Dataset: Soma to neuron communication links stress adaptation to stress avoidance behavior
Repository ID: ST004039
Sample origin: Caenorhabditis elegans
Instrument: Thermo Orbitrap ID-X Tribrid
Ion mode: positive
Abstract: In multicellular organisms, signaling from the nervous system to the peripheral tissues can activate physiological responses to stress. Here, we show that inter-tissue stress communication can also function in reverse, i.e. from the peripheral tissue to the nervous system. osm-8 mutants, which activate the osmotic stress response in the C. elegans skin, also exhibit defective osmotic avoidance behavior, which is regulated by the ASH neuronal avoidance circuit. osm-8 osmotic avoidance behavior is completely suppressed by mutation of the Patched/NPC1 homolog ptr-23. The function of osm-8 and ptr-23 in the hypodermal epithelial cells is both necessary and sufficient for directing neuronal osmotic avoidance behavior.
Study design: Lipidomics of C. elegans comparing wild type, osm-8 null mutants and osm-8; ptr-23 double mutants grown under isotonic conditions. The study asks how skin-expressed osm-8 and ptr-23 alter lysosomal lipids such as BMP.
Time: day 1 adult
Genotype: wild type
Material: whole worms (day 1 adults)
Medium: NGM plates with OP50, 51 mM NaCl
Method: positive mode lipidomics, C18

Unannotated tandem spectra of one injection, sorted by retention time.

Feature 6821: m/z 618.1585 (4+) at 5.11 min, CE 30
184.0735 <0.143>; 202.1070 <0.271>; 285.1830 <0.173>; 334.7281 <0.135>; 335.2277 <0.140>; 343.4242 <0.120>; 375.7678 <0.185>; 476.3192 <0.333>; 476.8161 <0.130>; 506.6648 <0.139>; 507.0023 <0.230>; 534.0189 <0.135>; 618.1592 <1.000>; 762.8221 <0.248>; 1783.3032 <0.132>

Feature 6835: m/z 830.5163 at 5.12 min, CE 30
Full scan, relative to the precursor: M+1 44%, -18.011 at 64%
184.0422 <0.021>; 184.0732 <1.000>; 185.0773 <0.026>; 647.4604 <0.114>; 648.4656 <0.027>; 771.4488 <0.023>

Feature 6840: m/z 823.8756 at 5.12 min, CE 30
102.0911 <0.053>; 123.1168 <0.025>; 124.9998 <0.020>; 184.0732 <1.000>; 185.0765 <0.021>; 202.1075 <0.039>; 823.8759 <0.020>

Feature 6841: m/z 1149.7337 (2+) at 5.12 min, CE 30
166.1592 <0.176>; 202.1066 <0.226>; 216.1225 <0.553>; 284.1851 <0.093>; 285.1829 <0.216>; 298.2015 <0.129>; 367.2581 <0.116>; 385.2685 <0.252>; 467.3506 <0.082>; 485.2860 <0.110>; 499.3009 <0.135>; 567.3645 <0.106>; 581.3799 <0.082>; 750.5090 <0.100>; 800.5350 <0.077>; 901.5768 <0.078>; 942.1302 <0.111>; 1043.1849 <0.122>; 1051.6450 <0.078>; 1149.7382 <1.000>; 2002.2916 <0.082>; 2116.3088 <0.121>

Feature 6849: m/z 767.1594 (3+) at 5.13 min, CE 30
166.1584 <0.077>; 184.0732 <1.000>; 185.0771 <0.063>; 202.1076 <0.151>; 216.1226 <0.315>; 285.1812 <0.088>; 325.7237 <0.060>; 326.2260 <0.059>; 385.2674 <0.063>; 476.3197 <0.113>; 485.2902 <0.101>; 499.3046 <0.081>; 617.9067 <0.090>; 695.4537 <0.084>; 695.7866 <0.123>; 696.1235 <0.100>; 767.1606 <0.893>; 868.5618 <0.061>; 1001.1295 <0.076>; 1002.1443 <0.070>; 1058.6703 <0.093>; 1059.1512 <0.074>

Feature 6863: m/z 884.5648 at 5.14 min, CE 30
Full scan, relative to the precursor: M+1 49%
104.1072 <0.022>; 125.0002 <0.024>; 184.0733 <1.000>; 884.5527 <0.022>

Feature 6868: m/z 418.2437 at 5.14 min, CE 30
74.0966 <0.402>; 88.1121 <0.761>; 97.0649 <0.365>; 99.0433 <0.291>; 120.0808 <1.000>; 180.1021 <0.986>; 308.0366 <0.271>

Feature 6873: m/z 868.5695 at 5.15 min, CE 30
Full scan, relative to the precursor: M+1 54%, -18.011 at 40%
125.0001 <0.022>; 184.0732 <1.000>; 185.0773 <0.028>; 685.4797 <0.044>; 868.5706 <0.024>

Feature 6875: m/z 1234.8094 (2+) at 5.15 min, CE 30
184.1697 <0.285>; 202.1080 <0.104>; 285.1828 <0.085>; 302.1974 <0.064>; 367.2605 <0.057>; 385.2720 <0.138>; 467.3479 <0.072>; 485.2848 <0.058>; 668.4500 <0.063>; 759.4858 <0.052>; 800.5402 <0.057>; 942.6265 <0.079>; 1042.6727 <0.056>; 1043.1721 <0.055>; 1083.7217 <0.054>; 1084.2211 <0.085>; 1234.8127 <1.000>; 1718.0604 <0.058>; 2002.2826 <0.072>; 2284.4199 <0.065>; 2285.4204 <0.114>; 2286.3472 <0.066>

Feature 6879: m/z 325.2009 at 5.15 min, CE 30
81.1688 <1.000>; 114.2800 <0.939>; 146.7179 <0.958>; 295.1458 <0.895>

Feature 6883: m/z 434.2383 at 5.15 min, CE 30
59.0604 <0.360>; 74.0966 <0.356>; 86.0391 <0.320>; 88.1120 <1.000>; 149.0237 <0.318>; 196.1776 <0.339>

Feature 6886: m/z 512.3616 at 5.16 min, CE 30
89.0593 <1.000>; 115.0650 <0.430>; 133.0857 <0.868>; 274.8814 <0.411>; 312.2889 <0.914>; 371.3431 <0.463>; 488.5778 <0.390>

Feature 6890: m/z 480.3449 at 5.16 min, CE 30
88.1121 <1.000>; 94.1110 <0.505>; 102.1278 <0.516>; 181.9084 <0.526>; 232.9803 <0.462>; 308.3308 <0.579>; 373.1820 <0.501>

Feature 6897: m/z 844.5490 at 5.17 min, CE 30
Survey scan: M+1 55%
124.9995 <0.024>; 184.0732 <1.000>; 185.0766 <0.028>

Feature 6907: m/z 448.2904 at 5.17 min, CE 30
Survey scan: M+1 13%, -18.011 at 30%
59.0603 <0.249>; 88.1119 <1.000>; 97.0651 <0.165>; 108.8437 <0.182>

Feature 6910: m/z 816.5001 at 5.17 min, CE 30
86.0962 <0.039>; 124.9998 <0.020>; 184.0731 <1.000>; 185.0768 <0.112>

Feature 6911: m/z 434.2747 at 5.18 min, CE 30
59.0606 <0.569>; 88.1118 <1.000>; 91.9180 <0.289>; 149.0235 <0.422>; 153.9308 <0.334>; 284.2856 <0.357>; 343.1445 <0.351>; 408.4178 <0.325>

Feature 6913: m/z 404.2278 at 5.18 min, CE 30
56.6345 <0.446>; 72.8020 <0.479>; 75.8035 <0.443>; 81.0272 <0.497>; 88.1115 <1.000>

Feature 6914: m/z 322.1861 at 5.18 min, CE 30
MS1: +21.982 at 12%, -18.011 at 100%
53.1990 <0.848>; 120.6961 <0.926>; 279.3575 <1.000>

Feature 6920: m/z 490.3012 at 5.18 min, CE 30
81.9953 <0.333>; 88.1119 <1.000>; 97.0646 <0.556>; 210.7639 <0.294>; 286.1285 <0.313>; 370.8576 <0.305>

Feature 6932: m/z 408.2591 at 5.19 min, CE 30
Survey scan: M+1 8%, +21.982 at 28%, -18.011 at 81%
64.0423 <0.762>; 89.9673 <0.703>; 97.0647 <1.000>; 113.0594 <0.733>; 379.2645 <0.857>

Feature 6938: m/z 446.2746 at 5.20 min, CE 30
88.1119 <1.000>; 102.1285 <0.276>; 166.7374 <0.248>; 183.2926 <0.257>

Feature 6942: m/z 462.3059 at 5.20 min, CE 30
88.1123 <1.000>; 99.1275 <0.520>; 102.1275 <0.532>; 338.6853 <0.450>

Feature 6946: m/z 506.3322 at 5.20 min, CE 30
76.0041 <0.545>; 88.1117 <0.598>; 97.0646 <0.552>; 99.0441 <1.000>; 123.0807 <0.734>; 223.0923 <0.591>

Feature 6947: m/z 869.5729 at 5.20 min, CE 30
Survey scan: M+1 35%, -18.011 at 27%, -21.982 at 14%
124.9995 <0.024>; 184.0731 <1.000>; 185.0761 <0.091>; 566.9355 <0.020>; 686.4803 <0.037>; 869.5712 <0.032>

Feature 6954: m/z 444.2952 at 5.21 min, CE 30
88.1119 <1.000>; 91.8642 <0.621>; 112.9567 <0.567>; 133.1007 <0.541>; 181.0785 <0.507>

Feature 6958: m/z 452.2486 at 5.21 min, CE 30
83.0855 <0.722>; 133.0854 <1.000>; 140.8525 <0.619>; 149.1128 <0.660>; 298.1605 <0.562>; 432.0535 <0.536>

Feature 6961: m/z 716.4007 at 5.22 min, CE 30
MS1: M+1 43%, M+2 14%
88.1128 <0.022>; 111.0441 <0.038>; 119.0853 <1.000>; 120.0892 <0.035>; 129.0545 <0.050>; 133.0650 <0.064>; 184.0732 <0.089>; 271.1360 <0.022>; 285.1715 <0.034>; 303.1808 <0.047>

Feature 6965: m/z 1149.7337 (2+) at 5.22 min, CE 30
166.1589 <0.261>; 184.1695 <0.145>; 202.1070 <0.249>; 216.1228 <0.533>; 284.1843 <0.098>; 285.1812 <0.246>; 298.2015 <0.218>; 367.2590 <0.105>; 385.2696 <0.187>; 485.2849 <0.121>; 499.3015 <0.171>; 568.3603 <0.093>; 581.3808 <0.086>; 668.4474 <0.095>; 759.5012 <0.090>; 759.9922 <0.083>; 768.4649 <0.085>; 901.5877 <0.105>; 942.6241 <0.097>; 1043.1735 <0.125>; 1051.6346 <0.086>; 1149.7367 <1.000>

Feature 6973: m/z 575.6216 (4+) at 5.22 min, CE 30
184.1336 <0.153>; 202.1072 <0.453>; 216.1234 <0.323>; 284.1852 <0.166>; 284.6826 <0.181>; 285.1831 <0.131>; 334.7258 <0.403>; 335.2296 <0.112>; 391.7443 <0.175>; 412.2745 <0.186>; 485.2894 <0.222>; 506.6648 <0.173>; 521.8454 <0.219>; 522.0909 <0.244>; 522.3484 <0.156>; 568.3652 <0.142>; 575.6215 <1.000>; 585.3736 <0.138>; 668.4185 <0.115>; 699.4061 <0.157>; 705.7733 <0.112>; 717.9637 <0.109>

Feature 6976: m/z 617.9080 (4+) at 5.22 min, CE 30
184.0739 <0.084>; 202.1079 <0.158>; 284.1886 <0.099>; 284.6839 <0.089>; 334.7270 <0.173>; 335.2273 <0.098>; 352.0645 <0.066>; 375.7674 <0.124>; 426.2729 <0.125>; 476.3181 <0.211>; 476.8218 <0.116>; 485.2891 <0.097>; 506.6658 <0.078>; 507.0024 <0.188>; 542.8600 <0.081>; 585.3758 <0.115>; 592.8790 <0.074>; 617.9070 <1.000>; 718.4649 <0.080>; 762.1429 <0.081>; 859.5583 <0.071>; 1151.7279 <0.065>

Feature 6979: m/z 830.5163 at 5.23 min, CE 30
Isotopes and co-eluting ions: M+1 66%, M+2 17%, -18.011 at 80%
144.1024 <0.022>; 184.0731 <1.000>; 185.0774 <0.050>; 208.8067 <0.027>; 322.9845 <0.029>; 647.4674 <0.075>; 771.4541 <0.043>

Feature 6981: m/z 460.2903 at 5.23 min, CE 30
59.0603 <0.344>; 88.1122 <0.645>; 90.9423 <0.324>; 119.0853 <1.000>; 123.1169 <0.534>; 143.0939 <0.542>; 184.1344 <0.366>; 202.1066 <0.660>

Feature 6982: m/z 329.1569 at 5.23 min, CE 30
115.9445 <0.920>; 272.9137 <0.872>; 306.8398 <0.941>; 313.6736 <1.000>; 329.1604 <0.963>

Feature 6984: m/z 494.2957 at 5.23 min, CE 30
107.0859 <0.759>; 123.1165 <1.000>; 403.9319 <0.854>; 410.8950 <0.825>

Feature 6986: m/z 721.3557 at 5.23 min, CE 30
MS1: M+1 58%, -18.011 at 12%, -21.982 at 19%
162.1084 <0.030>; 184.0720 <0.041>; 270.1227 <0.029>; 597.4459 <0.035>; 721.3555 <1.000>

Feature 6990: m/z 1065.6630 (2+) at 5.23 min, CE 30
166.1597 <0.249>; 202.1077 <0.190>; 216.1224 <0.820>; 284.1853 <0.131>; 285.1809 <0.267>; 298.2007 <0.383>; 391.7444 <0.111>; 485.2874 <0.150>; 499.3029 <0.240>; 533.3301 <0.104>; 581.3836 <0.138>; 674.9264 <0.196>; 675.4308 <0.095>; 782.4805 <0.085>; 817.0123 <0.114>; 858.0439 <0.136>; 959.0950 <0.119>; 983.6074 <0.094>; 1065.6650 <1.000>; 1548.9574 <0.124>; 1832.1398 <0.151>; 1833.1390 <0.158>

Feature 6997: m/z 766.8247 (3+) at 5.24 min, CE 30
184.0732 <0.783>; 184.1692 <0.108>; 202.1070 <0.345>; 216.1226 <0.477>; 284.1853 <0.174>; 285.1824 <0.195>; 325.7224 <0.123>; 375.7648 <0.110>; 432.7833 <0.114>; 476.3183 <0.178>; 485.2878 <0.179>; 567.3593 <0.125>; 628.4197 <0.115>; 628.7529 <0.123>; 695.4501 <0.189>; 695.7851 <0.212>; 696.1241 <0.130>; 766.8239 <1.000>; 768.4653 <0.147>; 1058.1616 <0.122>; 1058.6499 <0.122>; 1151.7390 <0.126>

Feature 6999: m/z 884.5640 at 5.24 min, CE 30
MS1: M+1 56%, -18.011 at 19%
125.0000 <0.024>; 184.0732 <1.000>

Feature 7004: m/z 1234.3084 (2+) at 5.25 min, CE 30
184.1695 <0.678>; 202.1075 <0.133>; 284.1864 <0.097>; 285.1812 <0.224>; 385.2719 <0.352>; 467.3489 <0.145>; 517.3576 <0.101>; 568.3638 <0.115>; 668.4493 <0.211>; 759.4927 <0.119>; 800.5345 <0.175>; 942.1198 <0.124>; 1043.1731 <0.127>; 1084.2069 <0.130>; 1234.3137 <1.000>; 1434.9147 <0.117>; 1719.0795 <0.120>; 2001.2721 <0.112>; 2002.2847 <0.167>; 2284.5232 <0.112>; 2285.4590 <0.145>; 2286.4128 <0.115>

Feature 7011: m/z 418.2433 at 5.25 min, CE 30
59.0604 <0.407>; 74.0961 <0.440>; 88.1118 <1.000>; 97.0642 <0.439>; 99.0439 <0.449>; 105.1234 <0.377>

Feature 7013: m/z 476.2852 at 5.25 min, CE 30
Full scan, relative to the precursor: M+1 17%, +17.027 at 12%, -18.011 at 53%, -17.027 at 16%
69.0732 <0.483>; 88.1119 <1.000>; 115.0751 <0.553>; 149.9078 <0.494>; 187.0334 <0.519>; 297.8486 <0.526>; 336.8181 <0.649>

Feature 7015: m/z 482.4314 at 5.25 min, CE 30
56.4623 <0.737>; 64.0868 <0.850>; 65.2752 <0.898>; 105.3032 <0.799>; 128.0997 <0.890>; 154.6962 <1.000>; 156.8078 <0.918>

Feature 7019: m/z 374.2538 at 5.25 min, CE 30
59.0606 <0.787>; 72.9459 <0.510>; 88.1119 <1.000>; 235.0668 <0.601>; 249.9662 <0.550>; 269.9906 <0.504>

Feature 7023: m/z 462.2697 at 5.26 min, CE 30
77.9367 <0.378>; 82.9626 <0.343>; 88.1120 <1.000>; 98.9963 <0.354>; 102.1276 <0.688>; 104.0625 <0.420>; 123.9467 <0.341>; 142.8524 <0.375>; 231.2352 <0.380>; 238.2731 <0.369>; 366.8641 <0.391>; 405.4814 <0.362>

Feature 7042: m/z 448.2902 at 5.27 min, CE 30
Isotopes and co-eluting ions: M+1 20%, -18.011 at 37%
59.0602 <0.536>; 88.1120 <1.000>; 152.9911 <0.264>; 169.0840 <0.255>; 169.1947 <0.281>; 174.8600 <0.270>; 322.9783 <0.264>

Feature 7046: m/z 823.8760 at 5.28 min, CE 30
102.0912 <0.037>; 123.1166 <0.030>; 124.9998 <0.022>; 166.1589 <0.020>; 184.0731 <1.000>; 184.1686 <0.037>; 185.0767 <0.030>; 202.1074 <0.046>; 285.1812 <0.022>; 485.2822 <0.022>; 823.8680 <0.025>

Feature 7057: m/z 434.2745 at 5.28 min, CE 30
88.1119 <1.000>; 97.0642 <0.472>; 149.0233 <0.460>; 174.0086 <0.393>; 212.0336 <0.345>

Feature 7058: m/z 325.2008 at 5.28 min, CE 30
93.0518 <0.875>; 112.3843 <0.645>; 114.3779 <0.786>; 119.4617 <0.849>; 119.4749 <0.706>; 122.3912 <0.695>; 123.0807 <1.000>; 126.4677 <0.824>; 140.7521 <0.734>; 208.3091 <0.826>; 316.5338 <0.719>

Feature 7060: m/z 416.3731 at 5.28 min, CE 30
88.1121 <0.985>; 117.0833 <0.402>; 119.0853 <0.606>; 132.1013 <1.000>; 168.0574 <0.385>; 299.3091 <0.406>; 311.2941 <0.935>; 416.3755 <0.539>

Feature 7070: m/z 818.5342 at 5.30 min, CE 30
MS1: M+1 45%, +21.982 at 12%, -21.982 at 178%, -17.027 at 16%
86.0965 <0.047>; 102.0910 <0.055>; 120.0576 <0.022>; 123.1170 <0.031>; 166.1591 <0.036>; 184.0732 <1.000>; 185.0771 <0.044>; 202.1073 <0.020>; 635.4641 <0.080>; 800.5370 <0.072>; 801.0370 <0.054>; 818.5350 <0.037>

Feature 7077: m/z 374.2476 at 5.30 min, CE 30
59.0601 <0.045>; 88.1119 <0.089>; 91.9741 <0.045>; 117.0372 <0.045>; 138.0047 <0.045>; 273.0901 <0.041>; 374.2473 <1.000>

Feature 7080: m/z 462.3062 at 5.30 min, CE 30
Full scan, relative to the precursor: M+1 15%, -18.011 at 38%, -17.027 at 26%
59.0605 <0.385>; 88.1119 <1.000>; 102.1275 <0.465>; 115.0753 <0.475>; 231.7792 <0.388>; 419.7548 <0.395>

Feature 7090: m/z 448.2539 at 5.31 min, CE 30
59.0604 <0.329>; 88.1118 <1.000>; 105.9718 <0.210>; 273.7357 <0.208>

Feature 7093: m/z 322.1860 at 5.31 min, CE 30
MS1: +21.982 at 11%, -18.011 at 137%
72.6297 <0.931>; 118.7364 <1.000>; 119.3965 <0.930>; 176.9582 <0.991>; 240.3857 <0.929>; 274.1392 <0.892>

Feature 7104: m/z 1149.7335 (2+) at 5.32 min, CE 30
166.1590 <0.288>; 184.1693 <0.606>; 202.1080 <0.240>; 216.1223 <0.657>; 284.1848 <0.123>; 285.1806 <0.242>; 298.2001 <0.192>; 367.2598 <0.123>; 385.2700 <0.191>; 485.2855 <0.147>; 499.2991 <0.203>; 568.3645 <0.116>; 759.9943 <0.109>; 768.4723 <0.101>; 850.5419 <0.103>; 851.5415 <0.108>; 1043.1716 <0.102>; 1051.6381 <0.120>; 1149.7352 <1.000>; 1151.2456 <0.199>; 1334.8354 <0.109>; 2002.2743 <0.144>

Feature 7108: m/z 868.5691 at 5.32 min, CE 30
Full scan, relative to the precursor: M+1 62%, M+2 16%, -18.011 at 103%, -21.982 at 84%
125.0006 <0.025>; 184.0520 <0.039>; 184.0731 <1.000>; 185.0774 <0.030>; 685.4799 <0.091>; 850.5417 <0.025>

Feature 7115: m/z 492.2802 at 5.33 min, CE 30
59.0602 <0.173>; 88.1122 <0.139>; 102.1275 <1.000>; 144.1007 <0.090>

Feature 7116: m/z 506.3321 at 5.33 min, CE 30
59.0603 <0.767>; 88.1120 <1.000>; 113.0590 <0.486>; 177.1292 <0.407>; 206.1714 <0.394>; 235.1006 <0.418>; 499.9201 <0.404>

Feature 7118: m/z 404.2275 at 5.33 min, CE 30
88.1121 <1.000>; 97.0646 <0.457>; 99.0442 <0.456>; 200.0942 <0.278>; 213.8681 <0.361>

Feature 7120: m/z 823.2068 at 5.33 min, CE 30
86.0960 <0.041>; 102.0914 <0.028>; 123.1163 <0.047>; 125.0005 <0.021>; 166.1591 <0.027>; 184.0731 <1.000>; 184.1690 <0.059>; 185.0766 <0.095>; 186.0788 <0.028>; 202.1069 <0.052>; 285.1820 <0.034>; 567.3660 <0.021>; 790.1821 <0.023>

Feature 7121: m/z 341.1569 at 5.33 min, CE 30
183.0608 <0.550>; 209.0787 <0.474>; 293.7980 <0.343>; 341.1566 <1.000>

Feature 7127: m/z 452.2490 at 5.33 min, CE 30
72.5474 <0.747>; 76.4820 <0.801>; 87.4423 <0.753>; 98.1934 <0.802>; 101.5002 <0.810>; 133.0860 <1.000>
